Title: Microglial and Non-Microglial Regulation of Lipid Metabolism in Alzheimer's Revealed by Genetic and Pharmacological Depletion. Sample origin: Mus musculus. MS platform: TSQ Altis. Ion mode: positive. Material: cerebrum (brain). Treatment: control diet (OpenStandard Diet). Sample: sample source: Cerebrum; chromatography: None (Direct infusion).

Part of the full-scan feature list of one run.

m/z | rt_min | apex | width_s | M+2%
726.8 | 0.22 | 1.3e5 | 6 | -
613.0 | 0.23 | 1.2e5 | 13 | -
966.2 | 0.23 | 8.0e4 | 10 | -
853.6 | 0.25 | 1.2e5 | 13 | -
956.1 | 0.25 | 6.4e4 | 8 | -
863.2 | 0.25 | 6.3e4 | 24 | -
942.7 | 0.27 | 1.1e5 | 9 | -
941.6 | 0.27 | 1.1e5 | 6 | -
897.7 | 0.27 | 9.9e4 | 4 | -
540.7 | 0.27 | 8.6e4 | 4 | -
937.1 | 0.27 | 7.1e4 | 10 | -
895.7 | 0.28 | 1.2e5 | 15 | -
641.5 | 0.28 | 1.1e5 | 4 | -
893.4 | 0.28 | 1.0e5 | 10 | -
937.6 | 0.28 | 8.6e4 | 17 | -
910.0 | 0.28 | 7.7e4 | 4 | -
964.2 | 0.28 | 6.7e4 | 5 | -
569.9 | 0.28 | 6.4e4 | 10 | -
983.3 | 0.28 | 6.0e4 | 24 | -
536.9 | 0.30 | 1.3e5 | 17 | -
872.6 | 0.30 | 1.2e5 | 5 | -
825.7 | 0.30 | 1.1e5 | 15 | -
513.6 | 0.30 | 9.7e4 | 10 | -
940.8 | 0.30 | 8.0e4 | 14 | -
935.3 | 0.30 | 4.3e4 | 12 | -
855.6 | 0.32 | 1.2e5 | 10 | -
591.0 | 0.32 | 1.1e5 | 21 | -
530.2 | 0.33 | 9.4e4 | 26 | -
882.9 | 0.33 | 9.0e4 | 8 | -
604.8 | 0.33 | 7.8e4 | 10 | -
978.5 | 0.33 | 7.1e4 | 6 | -
523.9 | 0.35 | 9.0e4 | 8 | -
903.9 | 0.35 | 7.9e4 | 9 | -
892.0 | 0.35 | 7.4e4 | 9 | -
902.0 | 0.35 | 7.4e4 | 13 | -
990.3 | 0.35 | 7.3e4 | 7 | -
992.5 | 0.35 | 6.7e4 | 5 | -
534.0 | 0.35 | 6.5e4 | 6 | -
982.0 | 0.35 | 5.5e4 | 7 | -
716.3 | 0.37 | 8.8e4 | 13 | -
707.1 | 0.37 | 8.0e4 | 10 | -
827.3 | 0.37 | 7.9e4 | 9 | -
561.0 | 0.37 | 7.6e4 | 8 | -
951.2 | 0.37 | 4.0e4 | 24 | -
531.1 | 0.38 | 1.1e5 | 5 | -
657.6 | 0.38 | 1.1e5 | 21 | -
603.7 | 0.38 | 1.0e5 | 12 | -
588.3 | 0.38 | 8.7e4 | 14 | -
857.5 | 0.38 | 7.8e4 | 23 | -
859.9 | 0.38 | 7.4e4 | 11 | -
553.8 | 0.38 | 7.3e4 | 12 | -
893.9 | 0.38 | 6.8e4 | 13 | -
923.0 | 0.38 | 6.0e4 | 9 | -
644.8 | 0.38 | 5.9e4 | 7 | -
956.4 | 0.38 | 5.8e4 | 16 | -
964.5 | 0.38 | 4.4e4 | 13 | -
535.2 | 0.40 | 1.1e5 | 15 | -
557.7 | 0.40 | 1.0e5 | 8 | -
595.9 | 0.40 | 9.0e4 | 9 | -
866.3 | 0.40 | 7.6e4 | 18 | -
939.7 | 0.40 | 7.2e4 | 9 | -
625.7 | 0.40 | 6.3e4 | 13 | -
995.5 | 0.40 | 5.9e4 | 18 | -
613.9 | 0.40 | 5.7e4 | 10 | -
918.0 | 0.40 | 5.6e4 | 13 | -
941.3 | 0.40 | 4.8e4 | 9 | -
948.2 | 0.40 | 4.5e4 | 8 | -
600.2 | 0.42 | 1.0e5 | 11 | -
821.2 | 0.42 | 9.8e4 | 7 | -
667.0 | 0.42 | 9.2e4 | 5 | -
666.1 | 0.42 | 6.6e4 | 11 | -
868.3 | 0.42 | 6.0e4 | 5 | -
719.2 | 0.43 | 8.7e4 | 8 | -
627.1 | 0.43 | 8.4e4 | 16 | -
516.6 | 0.43 | 7.5e4 | 10 | -
522.2 | 0.43 | 7.4e4 | 9 | -
635.0 | 0.43 | 6.6e4 | 10 | -
543.7 | 0.43 | 6.5e4 | 10 | -
941.8 | 0.43 | 6.4e4 | 14 | -
691.9 | 0.43 | 6.4e4 | 4 | -
564.8 | 0.43 | 6.0e4 | 20 | -
881.1 | 0.43 | 6.0e4 | 13 | -
907.2 | 0.43 | 4.9e4 | 9 | -
592.9 | 0.45 | 1.0e5 | 8 | -
629.9 | 0.45 | 9.8e4 | 7 | -
607.0 | 0.45 | 9.2e4 | 11 | -
698.1 | 0.45 | 9.0e4 | 15 | -
597.1 | 0.45 | 8.8e4 | 10 | -
582.7 | 0.45 | 8.5e4 | 10 | -
717.2 | 0.45 | 7.7e4 | 9 | -
584.9 | 0.45 | 7.5e4 | 12 | -
897.0 | 0.45 | 7.2e4 | 7 | -
536.1 | 0.45 | 6.8e4 | 11 | -
539.5 | 0.45 | 6.2e4 | 10 | -
967.5 | 0.45 | 5.2e4 | 8 | -
985.2 | 0.45 | 5.1e4 | 8 | -
951.8 | 0.45 | 5.0e4 | 11 | -
885.0 | 0.45 | 5.0e4 | 11 | -
859.1 | 0.45 | 4.6e4 | 11 | -
960.2 | 0.45 | 4.4e4 | 24 | -
519.5 | 0.47 | 1.1e5 | 21 | -
721.1 | 0.47 | 9.5e4 | 4 | -
594.9 | 0.47 | 9.4e4 | 16 | -
633.7 | 0.47 | 8.8e4 | 7 | -
669.1 | 0.47 | 8.5e4 | 5 | -
623.3 | 0.47 | 7.7e4 | 18 | -
711.0 | 0.47 | 7.4e4 | 18 | -
884.7 | 0.47 | 6.4e4 | 15 | -
963.0 | 0.47 | 6.1e4 | 9 | -
656.0 | 0.47 | 5.7e4 | 12 | -
860.3 | 0.47 | 5.5e4 | 18 | -
900.7 | 0.48 | 9.0e4 | 17 | -
684.8 | 0.48 | 7.6e4 | 4 | -
827.0 | 0.48 | 6.8e4 | 5 | -
533.9 | 0.48 | 6.5e4 | 15 | -
778.9 | 0.48 | 6.5e4 | 8 | -
896.3 | 0.48 | 6.3e4 | 12 | -
844.1 | 0.48 | 5.9e4 | 16 | -
563.9 | 0.48 | 5.2e4 | 7 | -
933.3 | 0.48 | 5.2e4 | 17 | -
904.3 | 0.48 | 5.1e4 | 11 | -
998.0 | 0.48 | 4.9e4 | 14 | -
973.3 | 0.48 | 4.6e4 | 18 | -
822.2 | 0.50 | 1.0e5 | 7 | -
886.5 | 0.50 | 7.5e4 | 7 | -
867.8 | 0.50 | 7.4e4 | 5 | -
555.4 | 0.50 | 6.5e4 | 17 | -
957.2 | 0.50 | 6.3e4 | 17 | -
938.1 | 0.50 | 5.6e4 | 22 | -
593.9 | 0.50 | 5.1e4 | 18 | -
635.4 | 0.50 | 5.1e4 | 10 | -
934.8 | 0.50 | 4.4e4 | 11 | -
994.9 | 0.50 | 3.3e4 | 10 | -
688.0 | 0.52 | 1.0e5 | 13 | -
577.7 | 0.52 | 9.6e4 | 11 | -
617.9 | 0.52 | 7.7e4 | 13 | -
893.4 | 0.52 | 6.9e4 | 7 | -
714.8 | 0.52 | 6.5e4 | 5 | -
504.8 | 0.52 | 5.8e4 | 5 | -
926.6 | 0.52 | 5.4e4 | 7 | -
927.4 | 0.52 | 5.1e4 | 12 | -
947.4 | 0.52 | 4.3e4 | 13 | -
992.0 | 0.52 | 4.1e4 | 17 | -
975.5 | 0.52 | 3.6e4 | 18 | -
943.5 | 0.53 | 8.3e4 | 4 | -
618.8 | 0.53 | 5.7e4 | 9 | -
532.7 | 0.53 | 5.1e4 | 6 | -
838.0 | 0.53 | 4.7e4 | 7 | -
952.9 | 0.53 | 4.7e4 | 8 | -
980.3 | 0.53 | 4.3e4 | 13 | -
690.2 | 0.55 | 7.9e4 | 10 | -
897.7 | 0.55 | 7.0e4 | 11 | -
827.9 | 0.55 | 6.9e4 | 10 | -
703.1 | 0.55 | 6.7e4 | 13 | -
839.2 | 0.55 | 6.5e4 | 9 | -
896.7 | 0.55 | 5.9e4 | 8 | -
606.1 | 0.55 | 5.6e4 | 8 | -
915.2 | 0.55 | 4.4e4 | 9 | -
576.2 | 0.57 | 8.1e4 | 8 | -
929.7 | 0.57 | 6.2e4 | 12 | -
730.1 | 0.57 | 6.1e4 | 8 | -
881.5 | 0.57 | 5.8e4 | 7 | -
749.9 | 0.57 | 5.7e4 | 4 | -
955.3 | 0.57 | 4.7e4 | 6 | -
552.4 | 0.57 | 4.2e4 | 11 | -
993.3 | 0.57 | 3.9e4 | 16 | -
542.8 | 0.57 | 3.6e4 | 12 | -
945.9 | 0.57 | 3.3e4 | 20 | -
820.8 | 0.58 | 9.7e4 | 11 | -
734.0 | 0.58 | 8.2e4 | 15 | -
672.3 | 0.58 | 6.3e4 | 17 | -
643.8 | 0.58 | 6.2e4 | 21 | -
721.0 | 0.58 | 5.7e4 | 5 | -
937.3 | 0.58 | 4.5e4 | 6 | -
979.4 | 0.58 | 4.4e4 | 13 | -
875.9 | 0.58 | 3.6e4 | 6 | -
598.7 | 0.60 | 8.3e4 | 6 | -
628.7 | 0.60 | 6.6e4 | 16 | -
515.4 | 0.60 | 6.5e4 | 20 | -
528.5 | 0.60 | 5.9e4 | 10 | -
690.7 | 0.60 | 5.3e4 | 8 | -
889.1 | 0.60 | 4.7e4 | 8 | -
872.8 | 0.60 | 3.9e4 | 9 | -
642.8 | 0.60 | 3.8e4 | 7 | -
904.6 | 0.60 | 3.5e4 | 13 | -
852.0 | 0.60 | 3.0e4 | 7 | -
658.1 | 0.62 | 1.0e5 | 6 | -
715.8 | 0.62 | 8.9e4 | 7 | -
586.7 | 0.62 | 7.6e4 | 6 | -
581.1 | 0.62 | 7.2e4 | 12 | -
934.4 | 0.62 | 6.3e4 | 5 | -
547.1 | 0.62 | 6.3e4 | 10 | -
665.8 | 0.62 | 5.5e4 | 7 | -
702.0 | 0.62 | 5.5e4 | 7 | -
905.9 | 0.62 | 4.9e4 | 7 | -
989.6 | 0.62 | 4.8e4 | 12 | -
899.2 | 0.62 | 4.2e4 | 9 | -
946.4 | 0.62 | 4.1e4 | 7 | -
510.8 | 0.62 | 4.0e4 | 4 | -
524.2 | 0.62 | 3.8e4 | 9 | -
